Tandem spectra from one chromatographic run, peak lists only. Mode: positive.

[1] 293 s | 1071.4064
strong (>30%): 183.1497 198.1240 211.1448 226.1175 233.1273 244.1668 245.1284 324.2293 340.1665 410.2373 436.2554 471.7502 473.2395 584.3081

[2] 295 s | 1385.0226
strong (>30%): 183.1494 226.1177 323.1720 345.1772 436.2548
medium (5-30%): 211.1444 227.1189 366.1430 367.2336 410.2381 437.2547 480.3148 624.3712 1385.0289

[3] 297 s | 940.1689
strong (>30%): 183.1494 211.1435 226.1183
medium (5-30%): 110.0721 198.1230 227.1206 245.1298 323.1718 354.1772 436.2533 453.2448 507.2241 598.3038 624.3691

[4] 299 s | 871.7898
strong (>30%): 183.1506 211.1446 226.1190
medium (5-30%): 120.0813 136.0770 197.1293 198.1238 217.1351 226.1543 227.1065 323.1729 340.1607 354.1777 453.2455

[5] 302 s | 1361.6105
strong (>30%): 183.1486 226.1194 268.1645 410.2396 436.2538
medium (5-30%): 211.1447 299.2068 323.1665 327.1638 367.2339 437.2593 480.3192 624.3724 1059.6328

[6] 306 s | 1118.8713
strong (>30%): 183.1489 211.1431 226.1191 436.2550
medium (5-30%): 169.1332 184.1524 268.1313 286.1380 323.1703 340.1571 410.2388 453.2472 470.2374 624.3760

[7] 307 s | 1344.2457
strong (>30%): 226.1199 438.2334
medium (5-30%): 198.1238 211.1454 268.1279 323.1697 327.1655 381.2145 436.2516 439.2342 511.2904 862.4699 1059.6184 1060.6168

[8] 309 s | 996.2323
strong (>30%): 183.1493 211.1445 226.1182 268.1295 323.1701 381.2141 436.2535
medium (5-30%): 198.1236 286.1392 354.1791 371.2273 399.2216 511.2864 624.3686

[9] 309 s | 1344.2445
strong (>30%): 183.1493 226.1198 436.2546 438.2333 439.2337
medium (5-30%): 198.1207 211.1447 268.1286 323.1734 327.1657 410.2350 480.3194 511.2891 624.3652

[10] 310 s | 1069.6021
strong (>30%): 183.1495 226.1196 323.1712
medium (5-30%): 101.0735 198.1243 211.1469 327.1633 354.1777 436.2571 511.2809 598.2983 624.3709 640.3817 697.3698

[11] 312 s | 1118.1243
strong (>30%): 183.1488 211.1427 226.1198 323.1684 410.2355
medium (5-30%): 197.1278 340.1595 367.2319 436.2632 453.2500 566.3304 572.3251 624.3655 862.4755

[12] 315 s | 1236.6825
strong (>30%): 226.1180 341.1832
medium (5-30%): 183.1480 198.1229 227.1219 268.1312 286.1403 323.1727 342.1851 381.2128 399.2267 436.2568 905.4885 1059.6178

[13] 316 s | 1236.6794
strong (>30%): 226.1174 341.1821 436.2541
medium (5-30%): 198.1238 211.1435 286.1385 323.1714 342.1856 381.2172 399.2156 887.4853 905.4836 1059.6130 1060.6385

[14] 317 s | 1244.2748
strong (>30%): 198.1234 211.1445 226.1193 268.1274 286.1388 341.1835 381.2130 399.2207
medium (5-30%): 183.1485 339.1969 436.2527 507.2180 1171.5983 1172.0969

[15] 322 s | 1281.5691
strong (>30%): 136.0769 211.1458 226.1186 1279.8840 1279.9915
medium (5-30%): 84.0820 86.0982 129.1024 169.1315 183.1462 436.2530 1278.2625 1278.7024 1279.8126

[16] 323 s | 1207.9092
strong (>30%): 211.1442 226.1198
medium (5-30%): 169.0944 169.1359 204.0905 227.1037 323.1735 340.1692 344.1926 410.2421 436.2497 453.2558 473.2384 624.3752

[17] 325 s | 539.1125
strong (>30%): 184.0760 539.1091
medium (5-30%): 287.0307 318.9944 323.0453 352.4163 358.4324 409.0901 422.0846 453.1021 482.0943 491.0887 509.0881 537.0886

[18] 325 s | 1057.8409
strong (>30%): 198.1246 226.1178 436.2554
medium (5-30%): 155.1208 183.1502 197.1292 204.0868 211.1447 217.1330 229.1381 324.2230 339.1988 624.3702 721.3985

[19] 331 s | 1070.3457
strong (>30%): 183.1452 226.1200 354.1760
medium (5-30%): 115.0862 198.1249 211.1440 252.1094 408.2546 436.2511 437.2596 507.2391 533.3046 632.3809 697.3703

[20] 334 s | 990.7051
strong (>30%): 183.1517 211.1450 226.1179
medium (5-30%): 110.0738 136.0761 169.1329 198.1234 226.1549 230.1111 242.1486 354.1784 436.2468 578.2967 624.3713

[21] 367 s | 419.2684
strong (>30%): 247.1214 265.1317
medium (5-30%): 211.1003 229.1109 266.1338 283.1443
weak (<5%): 248.1266 267.1300 401.2537 419.2703

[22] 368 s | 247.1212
strong (>30%): 211.1053 229.1095 247.1187
medium (5-30%): 112.9868 124.0832 135.0092 141.1143 146.9913 155.0403 165.1602 167.0241 190.9606 194.0750 196.9231

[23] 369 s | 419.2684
strong (>30%): 247.1224 265.1317
medium (5-30%): 229.1115 283.1436
weak (<5%): 180.9842 211.0981 229.1608 233.0572 248.1279 266.1291 271.1363 360.2090 419.2651

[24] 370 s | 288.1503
strong (>30%): 247.1212 265.1308
medium (5-30%): 86.9547 98.9619 112.9887 145.1081 193.0663 211.0994 215.1826 229.1082 248.1217 266.1354 269.1256 283.1435

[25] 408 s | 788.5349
strong (>30%): 184.0731
medium (5-30%): 185.0777 603.5364 604.5338 605.5726 732.9736
weak (<5%): 203.1944 370.9666 421.2751 474.2247 510.0944 574.8286 667.0975 694.9903

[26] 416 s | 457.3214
strong (>30%): 275.1525 293.1638
medium (5-30%): 239.1310 257.1433 276.1565 277.1866 294.1653 311.1741
weak (<5%): 258.1471 277.1598

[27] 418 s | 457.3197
strong (>30%): 275.1532 293.1635
medium (5-30%): 239.1323 257.1428 276.1565 277.1864 294.1658 311.1750
weak (<5%): 240.1353 258.1451 277.1544

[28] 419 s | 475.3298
strong (>30%): 275.1530 293.1616
medium (5-30%): 239.1327 257.1418 276.1572 294.1677 311.1799
weak (<5%): 258.1532 277.1572

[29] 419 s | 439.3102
strong (>30%): 257.1428 275.1541
medium (5-30%): 239.1304 240.1387 276.1526 293.1624 294.1649 311.1721
weak (<5%): 149.0150 215.1809 228.0202 277.1911 305.1040 395.0872

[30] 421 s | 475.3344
strong (>30%): 257.1408 275.1530 293.1643
medium (5-30%): 239.1358 276.1560 294.1656 311.1824
weak (<5%): 150.9810 240.1292 275.3380 276.2312 291.1213 295.1698 418.3092

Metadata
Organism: Homo sapiens
MS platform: maXis
Clinical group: healthy
Method: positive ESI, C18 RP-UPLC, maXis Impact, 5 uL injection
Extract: methanol-water (4:1)
Material: breast milk
Repository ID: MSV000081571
